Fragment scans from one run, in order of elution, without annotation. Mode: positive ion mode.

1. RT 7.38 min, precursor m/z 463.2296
    91.054 [12]
    120.087 [15]
    131.009 [17]
    131.086 [10]
    136.917 [12]
    139.035 [13]
    177.000 [12]
    183.147 [18]
    191.069 [16]
    203.104 [13]
    229.077 [14]
    230.997 [14]
    257.781 [12]
    262.925 [28]
    277.145 [17]
    295.156 [13]
    323.272 [13]
    325.200 [19]
    343.195 [100]
    344.191 [19]
    345.189 [12]
    347.298 [11]
    353.224 [16]
    361.204 [40]
    375.279 [14]
    377.174 [11]
    384.199 [15]
    385.229 [13]
    397.255 [11]
    399.237 [12]
    427.238 [12]
    441.832 [14]
    447.144 [11]
    461.174 [12]
    461.276 [13]
    461.362 [15]

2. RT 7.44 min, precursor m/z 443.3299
    116.065 [12]
    135.116 [9]
    137.094 [12]
    175.041 [12]
    181.015 [8]
    217.181 [11]
    229.164 [8]
    240.938 [9]
    280.844 [5]
    283.240 [9]
    284.333 [8]
    287.912 [4]
    309.181 [10]
    316.134 [7]
    323.187 [9]
    324.204 [14]
    339.187 [4]
    371.181 [7]
    377.185 [9]
    379.443 [4]
    399.822 [6]
    400.224 [9]
    401.264 [8]
    415.185 [4]
    425.885 [6]
    435.106 [5]
    438.000 [7]
    441.197 [6]
    443.330 [100]

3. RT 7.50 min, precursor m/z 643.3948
    148.956 [14]
    168.083 [13]
    197.077 [14]
    219.171 [13]
    236.924 [13]
    237.187 [13]
    265.118 [13]
    288.919 [12]
    325.203 [25]
    330.885 [16]
    331.210 [15]
    331.230 [16]
    334.901 [13]
    341.178 [100]
    341.287 [13]
    342.187 [21]
    343.199 [16]
    347.192 [21]
    356.670 [12]
    357.208 [12]
    359.189 [15]
    359.215 [23]
    363.157 [13]
    368.902 [16]
    374.297 [13]
    377.202 [16]
    380.292 [16]
    381.314 [13]
    415.890 [14]
    486.871 [13]
    490.307 [15]
    492.287 [12]
    524.257 [13]
    529.162 [13]
    614.259 [12]
    641.403 [13]

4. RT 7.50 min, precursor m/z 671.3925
    135.111 [14]
    145.097 [11]
    175.025 [12]
    246.072 [13]
    262.925 [14]
    264.137 [11]
    285.210 [12]
    303.232 [14]
    309.184 [12]
    337.281 [14]
    347.194 [100]
    348.193 [28]
    355.223 [13]
    359.144 [19]
    366.216 [16]
    367.198 [11]
    369.239 [12]
    372.151 [12]
    381.119 [12]
    401.132 [13]
    403.284 [13]
    417.243 [11]
    498.258 [16]
    500.277 [13]
    506.250 [14]
    507.164 [20]
    508.900 [13]
    541.109 [13]
    566.298 [12]
    567.241 [22]
    585.145 [18]
    592.147 [13]
    597.287 [11]
    599.180 [11]
    601.243 [15]
    668.423 [11]

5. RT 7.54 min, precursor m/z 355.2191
    89.041 [18]
    98.053 [15]
    99.064 [14]
    100.063 [17]
    107.004 [17]
    128.096 [16]
    143.970 [18]
    149.100 [16]
    173.040 [16]
    176.024 [15]
    183.069 [14]
    185.051 [14]
    195.053 [16]
    197.116 [15]
    198.078 [14]
    203.104 [15]
    209.075 [14]
    213.103 [14]
    229.143 [17]
    229.209 [17]
    253.159 [14]
    267.162 [73]
    268.167 [21]
    285.173 [94]
    286.173 [31]
    289.157 [16]
    303.181 [100]
    304.188 [39]
    305.221 [18]
    317.179 [15]
    317.249 [16]
    321.193 [17]
    332.217 [14]
    338.337 [21]
    353.149 [15]
    353.385 [20]

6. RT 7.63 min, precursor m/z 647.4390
    109.104 [7]
    124.096 [7]
    200.954 [10]
    205.191 [6]
    217.108 [9]
    236.921 [8]
    259.128 [35]
    263.158 [9]
    311.220 [22]
    337.281 [9]
    341.196 [8]
    348.201 [7]
    351.201 [13]
    353.409 [9]
    359.219 [100]
    360.223 [34]
    361.236 [15]
    372.910 [9]
    377.227 [7]
    378.239 [6]
    378.336 [8]
    389.237 [9]
    396.301 [8]
    433.220 [7]
    501.137 [7]
    517.495 [8]
    546.313 [7]
    549.140 [7]
    552.311 [7]
    565.315 [9]
    571.626 [7]
    581.210 [6]
    584.353 [7]
    616.225 [8]
    633.267 [7]
    647.447 [47]

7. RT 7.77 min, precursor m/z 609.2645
    179.097 [3]
    184.069 [3]
    200.950 [7]
    305.910 [3]
    306.910 [3]
    367.198 [3]
    374.214 [4]
    409.184 [3]
    451.159 [3]
    462.752 [3]
    464.822 [3]
    486.230 [3]
    489.298 [3]
    490.280 [3]
    494.175 [3]
    494.276 [3]
    515.251 [3]
    516.251 [5]
    526.638 [3]
    531.244 [6]
    532.246 [3]
    533.245 [3]
    537.177 [3]
    538.173 [3]
    547.298 [3]
    551.252 [6]
    559.229 [11]
    559.261 [4]
    560.235 [5]
    562.270 [3]
    577.244 [5]
    591.264 [20]
    592.261 [12]
    606.446 [3]
    607.436 [3]
    609.270 [100]

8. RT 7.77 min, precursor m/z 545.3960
    104.104 [17]
    161.123 [12]
    226.949 [6]
    241.043 [11]
    265.108 [14]
    292.176 [15]
    332.850 [13]
    367.188 [8]
    373.213 [5]
    374.208 [8]
    378.333 [14]
    407.142 [11]
    407.182 [6]
    409.176 [6]
    435.226 [5]
    456.782 [8]
    475.273 [10]
    476.280 [9]
    478.415 [8]
    482.349 [6]
    488.409 [14]
    489.293 [11]
    492.353 [11]
    493.153 [6]
    520.186 [11]
    542.360 [9]
    543.329 [8]
    545.401 [100]

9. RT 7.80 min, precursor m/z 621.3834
    149.089 [10]
    184.088 [7]
    216.925 [7]
    226.952 [7]
    229.122 [7]
    247.129 [7]
    274.935 [6]
    281.130 [6]
    287.193 [9]
    295.211 [7]
    312.113 [7]
    334.930 [7]
    348.167 [7]
    367.188 [10]
    368.211 [7]
    374.200 [6]
    385.346 [8]
    396.248 [7]
    407.418 [11]
    416.804 [6]
    447.965 [7]
    464.251 [7]
    466.278 [6]
    467.295 [21]
    468.298 [7]
    469.286 [6]
    480.293 [7]
    493.245 [7]
    497.160 [6]
    503.294 [6]
    529.327 [20]
    530.321 [7]
    557.400 [6]
    565.393 [8]
    619.432 [10]
    621.390 [100]

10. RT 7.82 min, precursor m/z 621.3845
    157.096 [12]
    226.954 [12]
    239.297 [14]
    268.119 [13]
    278.902 [17]
    288.194 [16]
    288.918 [15]
    306.906 [13]
    324.147 [18]
    336.915 [16]
    339.288 [15]
    351.273 [15]
    358.230 [13]
    379.938 [21]
    459.204 [19]
    459.272 [14]
    466.835 [13]
    467.290 [19]
    468.296 [13]
    475.254 [14]
    487.304 [20]
    489.213 [21]
    501.308 [17]
    503.311 [14]
    521.424 [17]
    529.326 [31]
    530.331 [27]
    534.227 [13]
    555.155 [13]
    561.183 [14]
    580.286 [14]
    605.386 [14]
    618.486 [12]
    619.381 [16]
    619.427 [16]
    621.389 [100]

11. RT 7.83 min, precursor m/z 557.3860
    140.956 [5]
    148.958 [5]
    200.952 [5]
    220.108 [7]
    226.958 [8]
    276.117 [4]
    282.115 [5]
    287.188 [4]
    288.188 [5]
    300.127 [6]
    303.017 [5]
    314.910 [4]
    330.917 [5]
    333.220 [8]
    335.133 [4]
    346.184 [6]
    350.210 [6]
    351.214 [4]
    373.207 [5]
    375.166 [5]
    379.209 [7]
    397.179 [5]
    438.399 [5]
    445.314 [4]
    471.211 [5]
    491.165 [6]
    518.506 [4]
    519.382 [6]
    525.363 [21]
    526.379 [5]
    526.468 [4]
    527.385 [10]
    528.386 [6]
    531.214 [4]
    555.396 [4]
    557.389 [100]

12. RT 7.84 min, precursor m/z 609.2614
    130.078 [13]
    158.969 [16]
    163.112 [16]
    164.914 [14]
    173.131 [19]
    175.027 [14]
    200.950 [45]
    203.166 [15]
    207.128 [18]
    259.214 [15]
    263.199 [13]
    305.266 [17]
    328.218 [16]
    336.932 [18]
    340.907 [17]
    349.210 [32]
    367.192 [15]
    402.879 [15]
    475.215 [15]
    482.348 [15]
    489.293 [15]
    503.249 [15]
    505.233 [13]
    528.388 [15]
    531.228 [27]
    547.233 [53]
    548.238 [24]
    549.240 [19]
    565.279 [14]
    577.519 [17]
    591.245 [13]
    592.212 [14]
    606.165 [16]
    607.255 [100]
    607.436 [15]
    609.265 [33]

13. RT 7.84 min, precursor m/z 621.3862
    95.082 [19]
    158.969 [26]
    217.946 [21]
    231.123 [26]
    255.218 [23]
    311.171 [22]
    337.253 [25]
    349.213 [100]
    350.214 [30]
    351.214 [23]
    361.202 [20]
    367.199 [22]
    412.192 [19]
    420.950 [27]
    423.170 [22]
    437.266 [20]
    459.256 [29]
    459.290 [23]
    466.243 [20]
    467.296 [24]
    471.340 [21]
    489.226 [19]
    503.343 [23]
    504.299 [20]
    523.399 [19]
    529.326 [21]
    532.329 [20]
    538.270 [22]
    541.326 [25]
    547.231 [23]
    551.359 [22]
    561.193 [27]
    561.226 [19]
    564.224 [22]
    565.242 [33]
    577.247 [24]

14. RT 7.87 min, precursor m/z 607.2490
    119.086 [7]
    121.108 [8]
    123.115 [7]
    131.084 [9]
    135.081 [8]
    135.145 [7]
    149.129 [10]
    152.115 [8]
    159.116 [8]
    173.139 [7]
    177.166 [8]
    189.161 [7]
    223.169 [12]
    269.229 [8]
    271.166 [7]
    302.150 [7]
    305.246 [13]
    318.097 [9]
    330.222 [7]
    345.224 [7]
    349.210 [11]
    411.301 [7]
    500.200 [7]
    501.228 [8]
    519.351 [7]
    527.196 [14]
    528.237 [11]
    529.219 [7]
    531.306 [7]
    547.230 [28]
    547.297 [7]
    548.238 [26]
    551.242 [7]
    561.368 [7]
    605.240 [36]
    607.255 [100]

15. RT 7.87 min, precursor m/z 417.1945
    95.086 [8]
    98.975 [4]
    121.064 [8]
    137.019 [7]
    150.127 [20]
    185.127 [6]
    191.035 [8]
    203.044 [7]
    214.042 [10]
    255.116 [10]
    263.122 [10]
    277.114 [9]
    293.122 [10]
    293.169 [6]
    299.167 [9]
    327.181 [11]
    341.176 [8]
    343.204 [7]
    343.990 [7]
    349.212 [100]
    349.263 [7]
    349.787 [5]
    350.214 [14]
    359.257 [9]
    398.231 [8]
    414.324 [9]
    415.285 [4]
    415.328 [7]

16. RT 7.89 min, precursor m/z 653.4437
    175.143 [7]
    187.146 [4]
    226.950 [10]
    230.957 [5]
    242.934 [5]
    294.175 [6]
    310.921 [7]
    312.932 [7]
    313.940 [5]
    328.214 [5]
    342.125 [5]
    343.200 [7]
    347.175 [7]
    349.209 [100]
    350.215 [26]
    351.205 [6]
    351.233 [5]
    388.226 [7]
    435.254 [6]
    448.103 [6]
    451.826 [5]
    471.288 [5]
    493.284 [6]
    501.215 [7]
    502.392 [4]
    541.200 [5]
    557.169 [7]
    563.364 [5]
    583.292 [8]
    594.375 [5]
    607.254 [9]
    611.292 [5]
    622.368 [5]
    623.396 [4]
    650.462 [5]
    651.425 [8]

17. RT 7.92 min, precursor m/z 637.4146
    149.094 [56]
    175.074 [46]
    193.082 [51]
    196.077 [38]
    199.146 [48]
    200.951 [50]
    201.128 [54]
    209.071 [58]
    221.128 [48]
    226.949 [100]
    251.186 [61]
    262.928 [45]
    295.149 [43]
    325.201 [52]
    337.228 [40]
    360.264 [58]
    362.917 [42]
    363.232 [54]
    373.714 [59]
    455.298 [40]
    473.204 [38]
    475.397 [50]
    501.148 [44]
    515.213 [46]
    516.266 [39]
    544.216 [36]
    546.204 [38]
    557.338 [44]
    585.264 [35]
    592.259 [40]
    606.327 [46]
    609.270 [37]
    634.391 [40]
    635.253 [54]
    635.362 [49]
    635.424 [35]

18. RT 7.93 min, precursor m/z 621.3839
    110.031 [7]
    156.093 [8]
    164.920 [8]
    167.063 [8]
    171.108 [7]
    181.162 [8]
    209.078 [9]
    227.955 [7]
    237.175 [7]
    255.196 [8]
    259.131 [9]
    269.129 [7]
    287.159 [7]
    293.177 [10]
    343.220 [8]
    400.830 [9]
    407.271 [10]
    428.228 [7]
    472.297 [10]
    473.218 [8]
    484.183 [7]
    485.182 [7]
    493.198 [9]
    499.187 [8]
    503.317 [8]
    533.230 [7]
    535.234 [7]
    557.232 [7]
    559.211 [13]
    563.205 [7]
    563.355 [43]
    564.347 [17]
    565.361 [10]
    605.271 [7]
    619.407 [12]
    621.391 [100]

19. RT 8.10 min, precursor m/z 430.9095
    155.010 [14]
    158.962 [87]
    226.949 [100]
    228.107 [7]
    229.013 [15]
    229.194 [5]
    229.265 [7]
    230.769 [8]
    247.919 [19]
    249.184 [17]
    263.196 [15]
    278.908 [12]
    292.161 [12]
    292.913 [12]
    294.896 [12]
    301.149 [13]
    301.218 [12]
    302.206 [17]
    304.293 [7]
    311.293 [15]
    321.281 [14]
    347.145 [19]
    363.224 [20]
    364.245 [12]
    365.001 [13]
    387.176 [8]
    391.291 [9]
    396.215 [15]
    412.301 [14]
    428.259 [13]
    428.315 [11]
    428.418 [11]
    429.209 [17]
    429.264 [19]

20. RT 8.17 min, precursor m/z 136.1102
    91.062 [14]
    104.050 [11]
    106.064 [27]
    107.076 [13]
    118.065 [15]
    120.084 [37]
    121.090 [100]
    122.094 [14]
    123.036 [5]
    124.083 [8]
    134.088 [12]
    136.110 [25]

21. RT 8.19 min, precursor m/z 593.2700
    110.058 [73]
    150.093 [94]
    179.106 [86]
    197.130 [56]
    218.103 [83]
    220.943 [61]
    223.893 [52]
    291.194 [69]
    301.199 [55]
    313.215 [78]
    327.150 [80]
    330.911 [59]
    332.216 [64]
    347.140 [58]
    357.198 [53]
    374.259 [89]
    375.249 [67]
    383.299 [45]
    405.242 [73]
    432.368 [48]
    439.152 [89]
    441.302 [58]
    475.244 [55]
    508.350 [50]
    515.410 [42]
    524.340 [58]
    532.231 [61]
    533.223 [80]
    533.257 [100]
    540.292 [64]
    590.264 [100]
    590.387 [61]
    590.450 [53]
    591.266 [86]
    591.413 [89]
    591.456 [58]

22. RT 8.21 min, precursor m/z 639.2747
    158.965 [20]
    170.973 [24]
    173.079 [24]
    184.073 [21]
    192.933 [23]
    212.067 [27]
    226.950 [25]
    261.138 [20]
    301.209 [22]
    327.232 [19]
    337.016 [28]
    347.184 [23]
    350.891 [24]
    394.091 [25]
    439.314 [24]
    477.280 [25]
    488.212 [26]
    494.269 [21]
    506.198 [21]
    523.224 [23]
    548.226 [22]
    550.247 [21]
    551.255 [25]
    551.290 [29]
    552.285 [62]
    552.367 [23]
    553.273 [51]
    577.263 [23]
    579.266 [40]
    581.246 [100]
    582.280 [49]
    607.255 [26]
    608.257 [44]
    637.259 [24]
    637.313 [33]
    637.400 [26]

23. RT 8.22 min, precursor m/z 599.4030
    109.101 [44]
    113.095 [22]
    127.120 [27]
    131.089 [25]
    133.065 [23]
    135.086 [22]
    143.084 [23]
    147.079 [46]
    156.103 [21]
    163.115 [19]
    173.132 [20]
    190.929 [21]
    195.096 [19]
    200.951 [60]
    226.954 [19]
    245.149 [19]
    248.159 [21]
    258.133 [20]
    259.144 [23]
    261.170 [21]
    262.916 [19]
    271.173 [19]
    277.158 [25]
    298.167 [27]
    325.190 [27]
    337.211 [20]
    337.255 [19]
    347.310 [24]
    355.237 [27]
    398.892 [19]
    421.172 [25]
    474.779 [22]
    499.446 [19]
    521.327 [100]
    597.439 [28]
    599.403 [22]

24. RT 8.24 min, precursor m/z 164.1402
    106.065 [9]
    110.053 [12]
    120.079 [16]
    134.081 [9]
    134.095 [20]
    135.078 [5]
    135.104 [100]
    136.100 [9]
    147.094 [10]
    149.128 [17]
    164.143 [26]

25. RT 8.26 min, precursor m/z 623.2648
    158.961 [16]
    164.916 [14]
    277.174 [14]
    292.264 [24]
    293.150 [15]
    301.205 [18]
    336.926 [13]
    368.911 [13]
    377.190 [16]
    433.323 [17]
    459.212 [13]
    472.271 [13]
    485.182 [15]
    485.445 [13]
    498.698 [17]
    503.311 [32]
    505.311 [21]
    528.211 [13]
    531.239 [14]
    534.211 [14]
    535.334 [16]
    536.241 [14]
    559.224 [21]
    560.229 [15]
    561.346 [13]
    563.344 [27]
    564.363 [29]
    565.355 [15]
    566.242 [17]
    584.405 [13]
    591.273 [31]
    605.242 [16]
    620.235 [20]
    621.394 [100]
    621.445 [19]
    623.262 [36]

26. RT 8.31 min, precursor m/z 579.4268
    91.054 [9]
    134.067 [6]
    161.125 [8]
    174.954 [6]
    204.917 [4]
    208.111 [6]
    220.939 [8]
    236.926 [6]
    240.904 [5]
    263.192 [10]
    265.130 [6]
    267.813 [7]
    280.180 [5]
    289.920 [7]
    297.701 [4]
    301.209 [100]
    301.287 [7]
    301.702 [5]
    302.211 [10]
    303.213 [9]
    303.238 [8]
    304.710 [4]
    314.201 [5]
    327.227 [5]
    357.278 [4]
    393.258 [10]
    419.375 [6]
    438.332 [6]
    475.350 [5]
    476.357 [4]
    495.417 [5]
    519.436 [5]
    522.257 [7]
    549.244 [4]
    577.399 [4]
    577.452 [5]

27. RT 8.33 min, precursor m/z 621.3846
    135.004 [5]
    138.020 [4]
    142.938 [3]
    164.916 [6]
    177.086 [7]
    210.926 [4]
    215.112 [3]
    226.947 [4]
    248.214 [6]
    262.151 [4]
    274.143 [3]
    275.155 [3]
    311.167 [6]
    327.202 [4]
    351.233 [4]
    363.076 [3]
    397.310 [3]
    401.219 [3]
    415.204 [3]
    463.289 [6]
    464.281 [3]
    477.296 [3]
    503.298 [6]
    503.330 [4]
    505.314 [5]
    529.328 [10]
    530.342 [4]
    555.484 [3]
    556.164 [3]
    566.320 [3]
    575.431 [4]
    575.464 [4]
    592.349 [4]
    618.601 [3]
    619.378 [3]
    621.391 [100]

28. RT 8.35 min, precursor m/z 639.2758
    109.101 [14]
    161.090 [11]
    200.945 [10]
    226.947 [19]
    253.184 [11]
    280.947 [10]
    329.236 [11]
    370.190 [12]
    411.268 [10]
    442.891 [11]
    459.308 [11]
    463.296 [10]
    481.255 [15]
    494.342 [12]
    507.236 [13]
    508.280 [11]
    508.316 [11]
    565.240 [54]
    565.341 [11]
    565.597 [11]
    566.248 [23]
    580.269 [27]
    581.270 [31]
    582.236 [11]
    582.268 [10]
    582.399 [13]
    588.240 [10]
    593.232 [10]
    594.459 [10]
    607.039 [11]
    607.260 [44]
    608.245 [16]
    610.240 [10]
    625.402 [10]
    637.258 [11]
    639.285 [100]

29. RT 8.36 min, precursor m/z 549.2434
    107.967 [25]
    111.043 [29]
    158.955 [35]
    190.948 [28]
    198.014 [27]
    205.128 [35]
    230.930 [21]
    258.903 [21]
    288.922 [31]
    331.214 [21]
    401.164 [28]
    420.326 [21]
    437.234 [21]
    477.275 [66]
    478.276 [100]
    479.269 [21]
    481.266 [23]
    482.214 [33]
    484.222 [26]
    488.236 [26]
    493.219 [27]
    502.326 [25]
    503.240 [25]
    504.252 [74]
    505.269 [57]
    506.255 [37]
    507.263 [25]
    509.318 [23]
    515.395 [22]
    521.254 [38]
    522.261 [37]
    523.268 [27]
    531.246 [53]
    546.851 [37]
    547.319 [25]
    547.372 [21]

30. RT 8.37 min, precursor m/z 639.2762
    93.069 [15]
    109.099 [15]
    158.969 [13]
    184.069 [14]
    195.109 [13]
    228.953 [14]
    294.923 [12]
    300.158 [13]
    311.185 [11]
    327.220 [12]
    339.252 [11]
    353.299 [11]
    354.302 [12]
    365.237 [12]
    420.717 [14]
    462.935 [11]
    473.187 [11]
    480.243 [17]
    481.242 [12]
    500.333 [11]
    507.235 [14]
    527.313 [11]
    560.241 [13]
    565.242 [76]
    566.256 [27]
    568.914 [14]
    573.528 [12]
    580.269 [40]
    581.272 [23]
    582.350 [12]
    584.282 [12]
    607.248 [39]
    608.265 [15]
    609.806 [14]
    611.316 [13]
    639.283 [100]

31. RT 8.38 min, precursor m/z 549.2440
    158.098 [6]
    223.089 [7]
    226.944 [8]
    227.141 [7]
    261.079 [6]
    266.126 [6]
    319.162 [7]
    319.219 [6]
    361.156 [5]
    377.235 [10]
    419.191 [8]
    431.232 [6]
    449.224 [8]
    465.225 [5]
    477.267 [26]
    478.263 [20]
    480.314 [5]
    487.252 [5]
    489.213 [7]
    490.224 [5]
    491.208 [6]
    493.220 [9]
    495.236 [5]
    503.240 [14]
    504.261 [11]
    505.259 [43]
    507.247 [6]
    521.260 [13]
    521.861 [5]
    522.257 [9]
    523.268 [5]
    531.242 [13]
    531.333 [5]
    532.241 [8]
    547.251 [8]
    549.247 [100]

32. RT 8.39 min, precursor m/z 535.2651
    158.963 [3]
    162.906 [3]
    163.041 [2]
    262.930 [4]
    299.308 [2]
    327.231 [5]
    328.233 [4]
    384.179 [3]
    408.246 [2]
    409.200 [2]
    415.123 [3]
    421.236 [2]
    434.209 [3]
    436.265 [2]
    447.226 [3]
    448.230 [2]
    463.279 [3]
    474.526 [2]
    475.359 [2]
    479.261 [2]
    497.365 [3]
    506.222 [2]
    507.279 [5]
    507.339 [2]
    508.268 [4]
    509.274 [3]
    515.255 [6]
    516.240 [2]
    517.265 [6]
    518.227 [2]
    520.299 [2]
    532.440 [2]
    533.207 [2]
    533.254 [4]
    533.369 [2]
    535.271 [100]

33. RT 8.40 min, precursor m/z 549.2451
    107.965 [8]
    150.124 [10]
    173.076 [8]
    181.063 [9]
    219.053 [12]
    295.112 [7]
    367.108 [8]
    414.268 [7]
    421.236 [10]
    451.176 [7]
    460.238 [7]
    462.243 [7]
    465.230 [8]
    475.257 [7]
    477.266 [29]
    478.264 [7]
    478.506 [9]
    479.266 [7]
    492.216 [9]
    493.282 [8]
    501.336 [7]
    503.247 [27]
    504.256 [32]
    505.250 [36]
    505.319 [7]
    506.266 [21]
    506.357 [7]
    507.294 [8]
    521.250 [22]
    522.272 [12]
    523.272 [8]
    531.247 [14]
    531.316 [7]
    532.222 [10]
    547.227 [9]
    549.251 [100]

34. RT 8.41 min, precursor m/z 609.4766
    139.149 [3]
    164.919 [4]
    200.953 [11]
    210.002 [3]
    219.100 [4]
    290.219 [4]
    303.107 [4]
    318.211 [4]
    324.293 [3]
    327.227 [100]
    328.229 [43]
    328.303 [4]
    330.247 [4]
    336.932 [3]
    341.242 [5]
    406.338 [4]
    457.267 [3]
    508.240 [3]
    508.343 [3]
    531.348 [4]
    550.264 [5]
    551.416 [3]
    555.349 [3]
    567.387 [3]
    606.455 [3]
    607.229 [3]
    607.441 [3]

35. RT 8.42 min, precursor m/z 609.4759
    193.093 [4]
    195.095 [3]
    200.951 [7]
    217.124 [3]
    226.945 [6]
    238.946 [4]
    239.907 [5]
    319.212 [4]
    325.228 [3]
    326.745 [3]
    327.226 [100]
    327.972 [3]
    328.227 [36]
    329.226 [4]
    335.279 [4]
    338.153 [4]
    344.928 [3]
    397.830 [4]
    405.179 [4]
    418.104 [6]
    458.211 [5]
    463.321 [4]
    497.173 [4]
    498.478 [4]
    521.316 [4]
    524.720 [5]
    537.816 [4]
    545.463 [4]
    550.257 [6]
    551.255 [4]
    565.420 [3]
    571.389 [4]
    574.424 [3]
    606.224 [4]
    606.432 [3]
    606.474 [4]

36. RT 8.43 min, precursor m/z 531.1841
    123.122 [13]
    128.948 [9]
    143.085 [8]
    158.956 [5]
    189.142 [5]
    191.096 [6]
    200.962 [7]
    247.240 [8]
    252.127 [8]
    262.918 [6]
    273.103 [9]
    321.207 [9]
    325.214 [4]
    327.227 [100]
    327.846 [8]
    328.229 [23]
    328.773 [3]
    365.089 [7]
    395.194 [6]
    431.191 [7]
    431.315 [5]
    435.271 [4]
    455.315 [7]
    469.255 [4]
    473.239 [9]
    498.221 [3]
    507.270 [9]
    513.232 [7]
    515.234 [8]
    517.270 [9]
    529.367 [7]
    529.394 [11]
    529.449 [8]
    529.490 [5]

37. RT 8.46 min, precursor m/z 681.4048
    191.113 [41]
    200.951 [100]
    226.956 [62]
    239.960 [43]
    266.103 [37]
    273.146 [44]
    301.215 [44]
    322.861 [39]
    323.225 [41]
    327.234 [61]
    333.311 [40]
    339.197 [44]
    351.289 [37]
    352.245 [42]
    353.309 [40]
    357.226 [40]
    381.290 [42]
    395.207 [48]
    408.166 [53]
    411.191 [37]
    419.220 [44]
    435.234 [47]
    437.271 [47]
    443.251 [43]
    449.270 [37]
    503.294 [49]
    527.328 [91]
    528.347 [41]
    529.340 [45]
    547.167 [50]
    603.383 [51]
    603.430 [44]
    624.839 [39]
    633.300 [38]
    637.283 [40]
    678.415 [38]

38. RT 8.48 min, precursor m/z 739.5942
    226.949 [15]
    259.929 [7]
    262.154 [6]
    264.926 [13]
    299.184 [7]
    325.257 [12]
    327.231 [6]
    352.910 [9]
    371.218 [7]
    379.233 [7]
    380.218 [9]
    381.239 [8]
    381.297 [100]
    381.348 [12]
    382.303 [18]
    388.294 [5]
    398.911 [9]
    401.243 [8]
    412.265 [6]
    430.885 [10]
    443.175 [8]
    446.904 [6]
    465.208 [8]
    472.893 [10]
    484.445 [7]
    508.868 [6]
    566.866 [7]
    637.443 [12]
    657.318 [6]
    672.436 [9]
    681.456 [8]
    696.821 [11]
    702.422 [6]
    725.398 [6]
    731.371 [8]
    737.374 [8]

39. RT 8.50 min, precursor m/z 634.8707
    128.069 [17]
    135.007 [27]
    158.964 [22]
    187.071 [18]
    191.104 [19]
    200.951 [14]
    201.951 [13]
    208.899 [19]
    213.129 [19]
    226.951 [100]
    227.953 [13]
    258.791 [15]
    277.144 [19]
    292.233 [14]
    321.218 [12]
    324.970 [12]
    339.212 [17]
    353.295 [13]
    356.666 [18]
    362.933 [17]
    363.244 [21]
    426.197 [17]
    435.866 [16]
    451.332 [14]
    491.342 [15]
    493.170 [11]
    497.382 [14]
    533.313 [17]
    534.845 [17]
    555.283 [17]
    575.317 [15]
    591.134 [15]
    617.404 [14]
    631.425 [22]
    632.349 [13]
    632.467 [15]

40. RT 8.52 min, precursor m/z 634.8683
    137.133 [10]
    151.147 [15]
    152.108 [13]
    158.960 [20]
    219.062 [19]
    226.948 [100]
    227.961 [12]
    240.067 [13]
    279.904 [14]
    289.149 [13]
    294.941 [6]
    300.069 [14]
    315.228 [14]
    362.925 [16]
    418.882 [12]
    429.000 [8]
    433.237 [13]
    434.877 [10]
    451.227 [14]
    455.349 [17]
    474.518 [8]
    499.355 [10]
    508.882 [6]
    513.304 [12]
    517.338 [11]
    551.313 [16]
    552.435 [8]
    566.946 [13]
    573.462 [10]
    575.298 [14]
    590.157 [16]
    602.272 [15]
    614.159 [8]
    631.403 [10]
    632.504 [11]
    633.295 [12]

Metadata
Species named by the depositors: Scleractinia
Mass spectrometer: maXis
Preparation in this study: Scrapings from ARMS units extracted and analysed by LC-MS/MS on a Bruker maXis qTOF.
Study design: Scrapings from autonomous reef monitoring structures (ARMS) deployed around Papua New Guinea along a known pH gradient were profiled by LC-MS. The study aims to relate the metabolomes of the reef communities to the pH gradient.
This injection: method: maXis qTOF LC-MS; setting: coral reef with pH gradient, Papua New Guinea; material: ARMS unit scrapings
Data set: Papua New Guinea pH gradient ARMS
Repository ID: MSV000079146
